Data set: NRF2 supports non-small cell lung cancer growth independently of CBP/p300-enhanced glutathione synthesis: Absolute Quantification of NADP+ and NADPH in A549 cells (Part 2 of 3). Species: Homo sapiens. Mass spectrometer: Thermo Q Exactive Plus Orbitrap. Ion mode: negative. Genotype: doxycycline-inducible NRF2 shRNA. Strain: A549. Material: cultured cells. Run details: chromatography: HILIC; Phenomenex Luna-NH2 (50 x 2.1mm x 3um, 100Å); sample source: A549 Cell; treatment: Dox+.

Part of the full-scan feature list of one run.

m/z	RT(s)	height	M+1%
73.030	671	4.7e5	-
68.996	671	1.4e5	-
60.018	671	1.0e5	-
141.012	671	3.5e5	-
132.982	672	4.0e5	-
99.007	672	2.7e5	-
61.988	672	1.5e6	-
116.929	673	3.6e5	-
155.947	673	1.7e6	-
127.002	673	1.7e6	-
156.944	673	1.1e6	-
76.970	673	3.7e5	-
61.988	674	1.6e6	-
172.080	674	8.6e4	-
172.965	675	6.4e4	-
175.043	675	1.6e6	-
132.982	676	3.5e5	-
61.021	676	7.1e4	-
61.988	677	1.6e6	-
94.981	677	1.3e6	-
156.944	677	1.2e6	-
76.970	677	3.9e5	-
99.007	677	3.2e5	-
68.996	677	1.4e5	-
143.021	677	4.0e5	-
99.007	678	3.2e5	-
73.030	680	5.2e5	-
116.929	680	3.7e5	-
155.947	680	1.6e6	-
82.954	680	3.4e5	-
156.944	681	1.1e6	-
99.007	681	3.3e5	-
61.988	682	1.9e6	-
94.981	682	1.2e6	-
82.954	682	3.7e5	-
175.043	683	1.9e6	-
127.002	683	1.8e6	-
172.966	684	7.0e4	-
132.982	684	3.8e5	-
99.007	684	3.3e5	-
599.300	684	2.2e5	36
65.015	684	1.5e5	-
172.082	684	1.4e5	-
539.278	684	1.4e5	42
172.951	684	8.6e4	-
76.970	685	4.4e5	-
175.043	685	1.9e6	-
127.002	685	1.8e6	-
172.081	686	1.7e5	-
172.950	688	7.7e4	-
156.944	688	1.1e6	-
76.970	688	4.0e5	-
82.954	688	3.7e5	-
